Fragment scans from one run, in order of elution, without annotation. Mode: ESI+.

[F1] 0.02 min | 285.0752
91.044 | 35; 104.051 | 57; 117.054 | 71; 118.060 | 49; 119.073 | 74
125.006 | 78; 127.010 | 61; 138.006 | 37; 143.073 | 33; 150.014 | 33
162.966 | 34; 181.987 | 39; 206.084 | 36; 207.093 | 31; 212.080 | 35
257.089 | 39; 258.089 | 41; 285.076 | 1000

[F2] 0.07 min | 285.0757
91.045 | 39; 103.077 | 31; 104.039 | 32; 114.993 | 26; 118.064 | 53
119.070 | 34; 124.028 | 40; 125.012 | 57; 127.028 | 32; 156.052 | 23
180.085 | 24; 227.030 | 13; 227.097 | 31; 227.861 | 12; 257.088 | 54
258.105 | 12; 285.076 | 1000

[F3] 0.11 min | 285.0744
93.028 | 8; 114.005 | 32; 116.073 | 48; 117.069 | 20; 125.013 | 43
126.034 | 38; 134.062 | 49; 134.148 | 15; 138.006 | 25; 141.174 | 32
151.092 | 32; 151.987 | 6; 191.088 | 32; 242.051 | 27; 259.091 | 27
285.076 | 1000

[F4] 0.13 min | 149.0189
48.555 | 1000

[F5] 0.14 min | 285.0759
104.043 | 29; 114.967 | 39; 117.052 | 66; 119.071 | 46; 127.007 | 34
132.027 | 8; 132.826 | 43; 132.965 | 40; 151.867 | 35; 187.076 | 27
193.110 | 48; 205.000 | 22; 257.095 | 19; 259.070 | 50; 268.774 | 22
278.162 | 36; 285.075 | 1000

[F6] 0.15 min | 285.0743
91.046 | 25; 98.993 | 32; 105.047 | 23; 107.094 | 34; 116.043 | 40
117.057 | 51; 118.057 | 19; 125.014 | 50; 144.054 | 43; 154.041 | 28
165.083 | 8; 180.132 | 34; 193.071 | 33; 257.084 | 27; 264.980 | 26
285.074 | 1000

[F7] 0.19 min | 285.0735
91.049 | 45; 94.035 | 36; 98.998 | 64; 109.070 | 35; 112.886 | 37
117.050 | 29; 125.037 | 43; 127.023 | 33; 132.969 | 28; 138.007 | 36
144.821 | 29; 155.841 | 30; 255.077 | 43; 257.073 | 69; 258.088 | 21
258.836 | 6; 259.068 | 66; 285.075 | 1000

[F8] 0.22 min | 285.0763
89.034 | 48; 91.046 | 37; 92.897 | 43; 113.000 | 18; 117.054 | 73
118.065 | 31; 119.097 | 39; 131.063 | 41; 166.084 | 44; 177.063 | 40
221.102 | 43; 247.861 | 51; 256.073 | 29; 257.075 | 90; 258.086 | 41
259.077 | 30; 271.045 | 41; 285.078 | 1000

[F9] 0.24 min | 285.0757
79.108 | 9; 91.046 | 20; 104.048 | 24; 117.052 | 33; 118.068 | 12
125.018 | 42; 154.040 | 29; 192.939 | 6; 220.122 | 26; 230.160 | 12
241.146 | 32; 255.097 | 17; 257.095 | 37; 258.128 | 24; 270.051 | 21
285.074 | 1000

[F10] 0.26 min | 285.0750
89.031 | 28; 91.049 | 44; 91.123 | 5; 117.049 | 36; 118.057 | 34
124.997 | 34; 129.966 | 9; 150.172 | 32; 154.036 | 42; 165.072 | 17
212.805 | 35; 255.053 | 18; 257.062 | 25; 258.071 | 30; 258.869 | 19
259.073 | 19; 259.184 | 5; 285.077 | 1000

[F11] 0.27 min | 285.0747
91.045 | 48; 97.098 | 32; 103.063 | 33; 104.051 | 39; 105.029 | 32
106.058 | 45; 110.995 | 31; 117.067 | 53; 119.072 | 42; 125.005 | 32
154.039 | 36; 169.112 | 28; 193.099 | 41; 194.081 | 25; 195.102 | 26
257.076 | 32; 283.275 | 31; 285.075 | 1000

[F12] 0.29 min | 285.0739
90.033 | 19; 105.027 | 34; 117.057 | 51; 118.066 | 25; 119.971 | 38
125.009 | 35; 159.919 | 35; 193.082 | 25; 224.161 | 12; 228.064 | 12
255.074 | 44; 257.079 | 28; 258.091 | 26; 260.998 | 12; 285.077 | 1000

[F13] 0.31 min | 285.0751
91.047 | 31; 105.043 | 43; 117.054 | 30; 118.064 | 81; 119.070 | 35
122.992 | 33; 125.011 | 40; 127.007 | 43; 154.031 | 44; 243.188 | 33
256.792 | 20; 257.076 | 44; 269.043 | 17; 285.075 | 1000

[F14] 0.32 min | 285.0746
91.037 | 25; 104.048 | 48; 107.998 | 9; 116.044 | 34; 116.956 | 23
117.055 | 73; 118.062 | 60; 119.061 | 33; 125.012 | 38; 134.048 | 22
139.997 | 28; 143.055 | 30; 165.059 | 12; 257.094 | 48; 259.077 | 30
260.115 | 16; 285.076 | 1000

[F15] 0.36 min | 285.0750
104.043 | 51; 117.048 | 48; 118.062 | 37; 119.067 | 77; 127.004 | 36
153.073 | 32; 181.007 | 53; 193.080 | 39; 194.099 | 7; 206.071 | 32
255.052 | 29; 257.074 | 126; 259.075 | 85; 285.076 | 1000

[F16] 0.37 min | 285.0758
91.049 | 38; 101.052 | 61; 116.045 | 23; 118.065 | 53; 124.056 | 47
124.997 | 52; 132.067 | 25; 144.067 | 47; 154.032 | 34; 243.011 | 18
256.243 | 42; 257.062 | 56; 258.077 | 50; 259.078 | 39; 271.031 | 44
283.284 | 62; 285.079 | 1000

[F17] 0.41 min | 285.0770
73.883 | 6; 91.046 | 85; 100.008 | 12; 104.884 | 11; 105.950 | 27
113.013 | 41; 113.954 | 49; 126.009 | 44; 140.001 | 36; 140.891 | 20
145.833 | 11; 152.008 | 44; 166.073 | 32; 167.992 | 44; 255.063 | 50
257.078 | 153; 279.693 | 8; 285.076 | 1000

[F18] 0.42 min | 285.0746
91.050 | 59; 103.044 | 40; 105.039 | 15; 117.051 | 48; 118.065 | 41
127.003 | 47; 155.054 | 44; 179.025 | 37; 255.060 | 39; 259.075 | 35
271.138 | 46; 285.075 | 1000

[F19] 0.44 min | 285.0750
98.999 | 28; 104.045 | 36; 105.047 | 25; 113.007 | 48; 117.070 | 44
119.098 | 14; 120.073 | 42; 132.050 | 42; 140.007 | 30; 144.089 | 45
193.088 | 28; 255.066 | 24; 263.920 | 20; 285.076 | 1000

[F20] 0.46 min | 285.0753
82.919 | 119; 89.875 | 182; 90.041 | 126; 103.052 | 259; 117.075 | 266
118.062 | 259; 119.077 | 266; 125.007 | 322; 127.012 | 315; 165.059 | 315
178.016 | 266; 193.085 | 273; 257.077 | 1000; 258.077 | 294; 269.054 | 482
279.097 | 84

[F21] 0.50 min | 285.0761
89.033 | 74; 97.070 | 13; 98.999 | 36; 104.045 | 36; 105.057 | 34
117.048 | 10; 118.068 | 28; 150.974 | 25; 153.063 | 34; 154.039 | 30
161.989 | 28; 164.188 | 16; 250.101 | 24; 257.078 | 129; 285.075 | 1000

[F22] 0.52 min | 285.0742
91.045 | 47; 97.977 | 6; 103.066 | 31; 104.064 | 27; 117.050 | 39
119.065 | 26; 122.837 | 20; 122.931 | 8; 134.967 | 28; 180.083 | 33
259.072 | 19; 279.118 | 8; 285.077 | 1000

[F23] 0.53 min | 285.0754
91.041 | 12; 105.031 | 81; 112.891 | 19; 113.017 | 9; 117.048 | 66
118.080 | 43; 119.062 | 48; 119.959 | 19; 120.070 | 53; 139.009 | 44
154.032 | 10; 165.054 | 11; 257.084 | 61; 266.246 | 16; 272.942 | 21
285.075 | 1000

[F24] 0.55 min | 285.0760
102.907 | 30; 109.984 | 25; 113.981 | 34; 117.055 | 60; 119.068 | 57
125.010 | 115; 143.070 | 10; 156.037 | 33; 199.043 | 38; 204.077 | 55
211.078 | 33; 228.057 | 8; 244.057 | 21; 256.063 | 27; 257.079 | 44
269.042 | 31; 285.074 | 1000

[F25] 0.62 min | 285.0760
91.052 | 78; 104.054 | 43; 118.063 | 25; 125.002 | 30; 128.979 | 38
131.037 | 31; 132.034 | 25; 143.055 | 73; 150.009 | 36; 150.996 | 27
180.011 | 43; 192.000 | 11; 193.090 | 40; 237.780 | 5; 285.073 | 1000

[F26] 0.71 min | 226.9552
77.228 | 56; 90.972 | 607; 104.528 | 159; 104.985 | 1000; 124.082 | 439

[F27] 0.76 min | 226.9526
96.921 | 266; 104.996 | 1000; 114.058 | 166; 123.048 | 353; 144.957 | 36
163.080 | 295

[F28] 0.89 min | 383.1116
96.913 | 604; 98.916 | 274; 121.870 | 47; 146.917 | 368; 202.962 | 57
203.053 | 1000; 263.978 | 179; 266.734 | 76; 287.067 | 189; 287.921 | 274
301.074 | 264; 322.958 | 387; 323.847 | 189; 324.838 | 462; 324.996 | 198
339.960 | 443; 344.020 | 330

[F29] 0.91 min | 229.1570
67.887 | 23; 94.085 | 88; 96.074 | 699; 97.086 | 110; 99.060 | 95
100.929 | 63; 106.039 | 55; 112.892 | 189; 114.062 | 1000; 115.009 | 30
117.057 | 17; 118.090 | 173; 124.072 | 147; 126.089 | 91; 130.973 | 13
142.081 | 949; 143.092 | 112; 184.046 | 74

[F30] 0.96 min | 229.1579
96.078 | 1000; 97.075 | 88; 97.964 | 47; 98.084 | 86; 100.074 | 288
112.890 | 143; 114.060 | 908; 115.068 | 164; 116.070 | 207; 118.080 | 76
124.096 | 174; 125.071 | 131; 133.099 | 74; 139.080 | 100; 142.085 | 702
143.082 | 51; 147.147 | 37; 229.154 | 546

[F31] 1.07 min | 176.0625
95.009 | 93; 102.045 | 1000; 103.953 | 42; 104.030 | 215; 131.099 | 186
134.001 | 207; 135.995 | 127

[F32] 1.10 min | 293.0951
101.042 | 103; 102.046 | 158; 104.075 | 17; 114.049 | 695; 118.083 | 152
132.062 | 977; 134.060 | 72; 159.967 | 29; 160.065 | 517; 161.061 | 158
162.084 | 124; 276.155 | 216; 293.092 | 1000

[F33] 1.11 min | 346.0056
97.074 | 170; 98.070 | 69; 101.062 | 67; 111.091 | 160; 112.099 | 491
113.100 | 139; 116.950 | 113; 128.067 | 65; 130.048 | 69; 130.968 | 103
147.059 | 74; 175.079 | 75; 207.176 | 90; 258.022 | 152; 302.016 | 1000
303.022 | 205; 327.037 | 74; 344.037 | 87

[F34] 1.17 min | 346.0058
97.072 | 382; 97.959 | 57; 99.084 | 130; 100.970 | 56; 111.092 | 144
112.096 | 1000; 115.974 | 139; 130.963 | 84; 132.035 | 63; 138.100 | 59
258.027 | 396; 259.023 | 100; 282.089 | 59; 299.060 | 89; 302.014 | 921
303.016 | 469; 304.010 | 89; 346.003 | 199

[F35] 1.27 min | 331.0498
97.070 | 120; 107.044 | 76; 120.081 | 266; 124.067 | 88; 128.853 | 24
204.170 | 134; 278.105 | 46; 284.007 | 81; 286.015 | 93; 287.115 | 24
301.992 | 105; 331.053 | 1000

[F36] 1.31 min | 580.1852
101.087 | 83; 102.050 | 337; 114.057 | 72; 115.088 | 111; 122.054 | 92
126.033 | 106; 132.062 | 455; 160.058 | 79; 242.244 | 99; 293.090 | 1000
294.091 | 88; 316.088 | 76; 337.243 | 92; 346.991 | 88; 362.076 | 266
368.149 | 83; 438.086 | 97; 580.186 | 494

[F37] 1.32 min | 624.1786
94.056 | 20; 100.015 | 69; 102.033 | 27; 114.033 | 30; 122.055 | 142
331.047 | 103; 362.082 | 326; 363.084 | 60; 364.078 | 29; 388.095 | 30
406.110 | 32; 438.077 | 15; 442.107 | 23; 580.188 | 1000; 580.910 | 13
581.192 | 332; 582.187 | 177; 583.180 | 37

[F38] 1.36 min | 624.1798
94.062 | 24; 100.017 | 75; 102.035 | 25; 113.040 | 13; 114.035 | 24
122.056 | 73; 126.033 | 18; 293.096 | 23; 331.056 | 43; 362.081 | 240
363.090 | 34; 364.071 | 21; 388.092 | 30; 442.103 | 33; 580.190 | 1000
581.190 | 316; 582.183 | 181; 583.188 | 38

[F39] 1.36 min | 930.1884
132.054 | 57; 293.093 | 1000; 294.102 | 336; 295.090 | 191; 298.243 | 52
303.019 | 51; 347.016 | 143; 358.194 | 78; 363.072 | 74; 580.199 | 93
580.347 | 54; 624.187 | 105; 638.104 | 285; 639.111 | 179; 640.100 | 464
641.110 | 147; 681.163 | 66; 697.312 | 62

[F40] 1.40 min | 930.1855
132.066 | 61; 160.055 | 49; 293.096 | 1000; 294.104 | 518; 295.101 | 203
327.049 | 65; 348.013 | 55; 358.176 | 65; 521.635 | 61; 545.882 | 88
580.873 | 36; 625.163 | 45; 638.100 | 278; 639.100 | 251; 640.097 | 457
641.107 | 199; 641.500 | 43; 642.113 | 69

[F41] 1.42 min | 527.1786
86.056 | 35; 102.050 | 1000; 114.060 | 67; 132.059 | 209; 136.036 | 32
143.000 | 35; 145.129 | 39; 160.071 | 28; 235.087 | 72; 293.094 | 381
294.104 | 52; 295.108 | 27; 302.032 | 27; 302.993 | 37; 345.994 | 97
397.915 | 28; 472.949 | 35; 486.026 | 41

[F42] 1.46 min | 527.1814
102.051 | 1000; 103.053 | 113; 104.051 | 48; 114.050 | 114; 115.077 | 47
131.090 | 60; 132.058 | 434; 133.086 | 60; 134.050 | 48; 143.074 | 72
160.055 | 48; 235.102 | 90; 274.093 | 52; 292.990 | 34; 293.093 | 366
294.074 | 43; 346.021 | 45; 399.061 | 49

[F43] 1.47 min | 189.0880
93.084 | 279; 97.074 | 393; 102.045 | 1000; 116.059 | 71; 116.853 | 114
117.049 | 407; 130.154 | 121; 131.075 | 364; 132.067 | 329; 147.994 | 186

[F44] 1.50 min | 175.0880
100.077 | 171; 102.037 | 1000; 103.032 | 213; 104.040 | 162

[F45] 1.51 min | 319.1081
97.003 | 526; 100.022 | 1000; 111.018 | 412; 112.053 | 454; 114.031 | 227
116.042 | 423; 118.060 | 423; 120.007 | 845; 122.028 | 392; 143.115 | 186
254.176 | 289; 255.143 | 351; 270.938 | 62; 275.043 | 268; 289.123 | 330
296.171 | 268; 317.065 | 577

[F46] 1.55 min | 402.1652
93.052 | 129; 94.060 | 342; 96.075 | 1000; 99.018 | 159; 100.019 | 206
101.066 | 140; 102.033 | 605; 107.073 | 126; 111.023 | 200; 114.034 | 184
121.058 | 338; 122.088 | 676; 126.034 | 633; 140.099 | 320; 143.116 | 133
175.088 | 138; 358.175 | 778; 359.178 | 147

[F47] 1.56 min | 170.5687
94.949 | 52; 95.007 | 1000; 96.063 | 144; 97.007 | 148; 103.037 | 152
106.056 | 220; 121.051 | 108

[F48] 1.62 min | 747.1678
96.076 | 37; 102.029 | 100; 107.080 | 23; 122.090 | 82; 124.068 | 24
188.129 | 26; 293.094 | 26; 313.119 | 28; 358.173 | 1000; 359.176 | 250
360.171 | 126; 402.157 | 31; 404.083 | 44; 644.146 | 22; 703.183 | 242
704.185 | 82; 705.198 | 23; 747.168 | 188

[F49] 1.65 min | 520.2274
93.051 | 171; 121.074 | 205; 122.079 | 232; 170.086 | 182; 267.103 | 129
284.102 | 422; 293.098 | 776; 294.096 | 137; 302.024 | 152; 302.112 | 540
341.157 | 141; 358.179 | 487; 360.159 | 160; 360.276 | 171; 447.135 | 148
504.180 | 175; 518.243 | 141; 520.229 | 1000

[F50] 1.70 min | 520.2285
94.056 | 193; 102.041 | 170; 122.050 | 89; 173.075 | 100; 284.110 | 331
293.101 | 474; 294.095 | 168; 302.111 | 160; 328.145 | 123; 340.168 | 81
345.998 | 148; 350.186 | 106; 358.168 | 245; 382.143 | 214; 383.139 | 87
424.191 | 83; 476.153 | 91; 520.223 | 1000

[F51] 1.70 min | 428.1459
94.061 | 31; 101.065 | 45; 112.022 | 54; 114.034 | 108; 131.075 | 38
140.014 | 66; 270.036 | 149; 288.053 | 425; 289.060 | 45; 298.116 | 41
309.082 | 37; 337.076 | 97; 365.076 | 604; 366.073 | 44; 367.072 | 52
384.152 | 37; 410.130 | 80; 428.146 | 1000

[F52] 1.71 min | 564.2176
94.059 | 72; 100.018 | 78; 102.032 | 85; 112.020 | 48; 114.034 | 38
122.058 | 81; 126.035 | 46; 266.099 | 59; 284.110 | 268; 285.114 | 30
302.119 | 293; 303.120 | 49; 358.172 | 137; 382.154 | 49; 502.220 | 75
520.228 | 1000; 521.233 | 276; 522.229 | 85

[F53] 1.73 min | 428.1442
100.015 | 95; 101.064 | 34; 112.017 | 54; 114.035 | 63; 120.075 | 59
121.083 | 35; 140.015 | 44; 270.040 | 123; 288.048 | 350; 289.059 | 43
290.044 | 39; 337.085 | 101; 365.074 | 539; 366.090 | 50; 382.131 | 44
384.157 | 56; 410.123 | 61; 428.144 | 1000

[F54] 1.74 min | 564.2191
94.062 | 49; 100.017 | 62; 102.034 | 115; 112.019 | 48; 122.056 | 89
126.033 | 29; 266.102 | 41; 284.110 | 317; 285.113 | 61; 302.121 | 281
303.125 | 39; 358.175 | 123; 359.175 | 30; 382.144 | 73; 502.216 | 69
520.226 | 1000; 521.230 | 261; 522.230 | 81

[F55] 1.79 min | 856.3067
100.024 | 54; 102.031 | 55; 122.062 | 60; 144.111 | 48; 284.146 | 44
332.035 | 41; 361.098 | 65; 382.142 | 44; 520.226 | 648; 521.229 | 1000
522.229 | 556; 523.251 | 92; 550.950 | 56; 564.217 | 69; 565.237 | 157
566.195 | 68; 575.350 | 42; 638.059 | 46

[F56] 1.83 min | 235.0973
86.051 | 14; 102.051 | 1000; 103.056 | 57; 104.060 | 11; 114.051 | 104
132.065 | 173; 134.038 | 21; 160.059 | 56

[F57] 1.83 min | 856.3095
95.077 | 73; 96.074 | 76; 122.105 | 58; 140.077 | 52; 331.090 | 57
356.067 | 65; 358.187 | 119; 359.181 | 71; 382.155 | 63; 520.232 | 470
521.236 | 1000; 522.224 | 502; 523.240 | 103; 564.218 | 134; 565.228 | 204
566.073 | 68; 566.224 | 64; 567.189 | 62

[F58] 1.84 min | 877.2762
102.059 | 43; 132.067 | 44; 291.889 | 20; 292.709 | 18; 293.097 | 1000
294.101 | 317; 295.094 | 119; 315.069 | 22; 484.846 | 22; 559.904 | 20
587.177 | 48; 588.098 | 30; 589.068 | 47; 600.011 | 22; 687.186 | 18
699.466 | 22; 734.244 | 29; 863.252 | 31

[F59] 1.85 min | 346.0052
82.942 | 76; 95.052 | 90; 97.071 | 232; 97.965 | 76; 98.077 | 77
100.027 | 81; 109.982 | 84; 111.091 | 148; 112.099 | 684; 132.976 | 81
133.976 | 72; 258.027 | 302; 259.016 | 130; 287.098 | 86; 302.012 | 1000
303.010 | 306; 305.032 | 76; 346.001 | 204

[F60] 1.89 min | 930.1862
160.064 | 114; 256.841 | 77; 293.091 | 1000; 294.097 | 230; 296.097 | 81
304.007 | 49; 304.915 | 44; 305.000 | 42; 349.009 | 105; 460.162 | 65
520.219 | 49; 595.220 | 67; 638.102 | 237; 639.093 | 139; 639.314 | 49
640.115 | 550; 641.122 | 220; 814.203 | 53

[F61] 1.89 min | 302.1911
95.083 | 30; 101.015 | 29; 102.086 | 448; 103.040 | 29; 103.098 | 70
109.081 | 34; 111.115 | 17; 123.114 | 67; 128.104 | 27; 155.067 | 20
257.057 | 31; 302.194 | 1000

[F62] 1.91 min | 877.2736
244.262 | 45; 292.271 | 23; 292.879 | 32; 293.094 | 1000; 293.290 | 33
293.929 | 18; 294.094 | 639; 295.100 | 295; 295.960 | 23; 296.112 | 88
315.071 | 96; 340.719 | 22; 351.367 | 52; 543.195 | 50; 589.142 | 44
689.176 | 41; 722.222 | 40; 857.839 | 32

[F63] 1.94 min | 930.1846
133.057 | 60; 160.058 | 57; 292.938 | 38; 293.096 | 1000; 294.104 | 389
295.086 | 67; 310.860 | 28; 341.846 | 102; 349.036 | 52; 467.655 | 73
636.617 | 38; 638.099 | 112; 639.117 | 304; 640.092 | 492; 640.644 | 47
641.122 | 162; 643.618 | 38; 756.168 | 47

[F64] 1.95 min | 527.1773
102.050 | 1000; 113.962 | 27; 114.048 | 192; 116.074 | 53; 122.050 | 52
132.065 | 257; 140.155 | 26; 160.053 | 35; 189.091 | 55; 235.127 | 75
292.865 | 26; 293.092 | 578; 294.106 | 115; 324.132 | 27; 351.013 | 55
355.137 | 37; 386.081 | 27; 506.187 | 39

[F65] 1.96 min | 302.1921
95.080 | 76; 102.088 | 476; 103.089 | 177; 113.080 | 55; 123.113 | 41
138.055 | 24; 143.117 | 53; 300.370 | 27; 300.685 | 9; 302.193 | 1000

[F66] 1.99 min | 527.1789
101.038 | 54; 102.050 | 1000; 106.101 | 23; 114.050 | 126; 115.052 | 91
128.047 | 27; 132.062 | 380; 133.059 | 48; 235.089 | 27; 258.017 | 66
293.090 | 647; 293.269 | 23; 294.098 | 43; 302.023 | 84; 323.130 | 35
346.017 | 19; 379.817 | 31; 493.078 | 47

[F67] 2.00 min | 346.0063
97.071 | 206; 98.077 | 179; 103.958 | 69; 111.085 | 281; 112.096 | 444
113.101 | 150; 114.096 | 59; 116.067 | 97; 140.009 | 57; 142.989 | 57
258.034 | 180; 284.997 | 57; 301.021 | 52; 301.820 | 88; 302.018 | 1000
303.063 | 66; 304.010 | 48; 328.152 | 51

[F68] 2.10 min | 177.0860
101.525 | 102; 102.051 | 1000; 103.052 | 97; 162.105 | 112

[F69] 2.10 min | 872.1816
102.049 | 77; 160.070 | 72; 274.075 | 93; 293.097 | 1000; 294.105 | 88
355.005 | 77; 366.148 | 84; 422.210 | 583; 423.331 | 91; 435.396 | 84
574.595 | 93; 580.113 | 304; 581.094 | 357; 582.111 | 88; 583.095 | 135
584.110 | 88; 584.248 | 197; 657.263 | 109

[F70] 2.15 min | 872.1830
126.052 | 223; 132.067 | 74; 160.058 | 121; 274.080 | 173; 293.088 | 1000
294.108 | 159; 422.218 | 604; 423.204 | 132; 452.220 | 91; 564.203 | 85
581.087 | 190; 581.255 | 74; 583.112 | 220; 584.271 | 165; 635.117 | 85
657.229 | 85; 658.221 | 176; 858.491 | 82

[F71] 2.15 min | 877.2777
247.080 | 145; 267.027 | 50; 292.959 | 109; 293.096 | 1000; 293.985 | 50
294.094 | 648; 295.118 | 121; 300.194 | 24; 302.884 | 38; 315.066 | 133
326.742 | 35; 328.927 | 157; 371.328 | 35; 545.220 | 104; 602.924 | 65
616.222 | 133; 619.318 | 133

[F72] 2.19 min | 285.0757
98.991 | 56; 113.032 | 64; 116.847 | 16; 117.049 | 32; 119.956 | 19
120.981 | 28; 167.013 | 54; 256.951 | 28; 257.073 | 53; 258.075 | 46
285.080 | 1000

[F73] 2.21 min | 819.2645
102.047 | 299; 108.927 | 130; 160.053 | 370; 235.088 | 344; 293.098 | 1000
294.114 | 130; 327.797 | 149; 352.010 | 208; 353.016 | 214; 368.744 | 104
426.089 | 104; 520.311 | 182; 527.189 | 182; 527.496 | 45; 528.168 | 240
528.423 | 58; 588.096 | 234

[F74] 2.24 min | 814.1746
102.046 | 419; 103.052 | 310; 270.126 | 333; 293.106 | 1000; 318.654 | 217
348.005 | 171; 348.103 | 116; 522.096 | 961; 523.079 | 202; 524.092 | 295
526.176 | 333; 580.096 | 240; 580.314 | 202; 583.115 | 419; 624.122 | 47
638.232 | 186; 640.144 | 109; 774.246 | 62

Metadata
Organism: Homo sapiens
Instrument: micrOTOF-Q II
Preparation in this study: Venous blood extracted with acetonitrile-methanol (1:1); reverse phase C18 LC, electrospray positive mode on a micrOTOF-Q II.
Clinical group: COVID-19 (SARS-CoV-2), hospitalized
Method: reverse phase C18, ESI positive, micrOTOF-Q II
Material: blood
Extract: acetonitrile-methanol (1:1)
Study: Randomized clinical trial for the treatment of moderate to severe cases of the disease caused by the new coronavirus-2019 with chloroquine and placebo versus chloroquine and colchicine
